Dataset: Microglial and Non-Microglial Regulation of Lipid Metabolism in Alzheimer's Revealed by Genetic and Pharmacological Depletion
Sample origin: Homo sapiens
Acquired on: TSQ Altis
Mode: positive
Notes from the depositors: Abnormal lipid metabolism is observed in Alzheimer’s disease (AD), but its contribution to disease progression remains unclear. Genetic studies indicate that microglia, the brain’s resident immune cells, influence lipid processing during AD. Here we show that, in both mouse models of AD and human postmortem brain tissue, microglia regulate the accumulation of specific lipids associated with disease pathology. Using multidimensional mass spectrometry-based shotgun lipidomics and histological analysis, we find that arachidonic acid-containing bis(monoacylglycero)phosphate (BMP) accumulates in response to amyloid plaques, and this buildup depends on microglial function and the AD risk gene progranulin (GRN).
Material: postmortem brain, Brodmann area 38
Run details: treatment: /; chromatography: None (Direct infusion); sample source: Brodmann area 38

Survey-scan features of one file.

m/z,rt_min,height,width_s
961.8,0.07,1.5e6,4
743.9,0.07,2.5e5,5
728.4,0.08,3.1e5,10
543.6,0.10,3.4e5,5
644.7,0.10,3.3e5,16
625.7,0.10,3.2e5,6
568.1,0.10,2.7e5,8
836.8,0.12,5.4e5,301
859.7,0.12,3.5e5,12
660.7,0.13,4.1e5,8
716.3,0.15,4.5e5,10
717.1,0.15,4.5e5,9
661.8,0.15,3.7e5,12
726.9,0.15,3.1e5,10
627.7,0.17,3.1e5,14
951.4,0.17,3.0e5,10
586.8,0.17,2.9e5,15
895.4,0.17,2.7e5,8
580.4,0.17,2.5e5,34
603.9,0.17,2.4e5,35
643.3,0.18,5.1e5,3
709.0,0.18,3.4e5,8
555.0,0.18,2.6e5,9
914.2,0.18,2.6e5,5
830.3,0.18,2.5e5,13
984.5,0.18,2.4e5,13
919.7,0.20,3.8e5,10
805.9,0.20,3.0e5,8
961.2,0.20,2.8e5,9
508.0,0.20,2.4e5,7
907.9,0.22,2.8e5,17
824.1,0.23,2.6e5,9
954.9,0.23,2.3e5,10
673.6,0.25,4.5e5,6
636.6,0.25,4.4e5,10
778.3,0.25,3.4e5,7
672.9,0.25,2.9e5,11
882.2,0.25,2.6e5,10
618.7,0.27,3.8e5,9
942.4,0.27,3.4e5,11
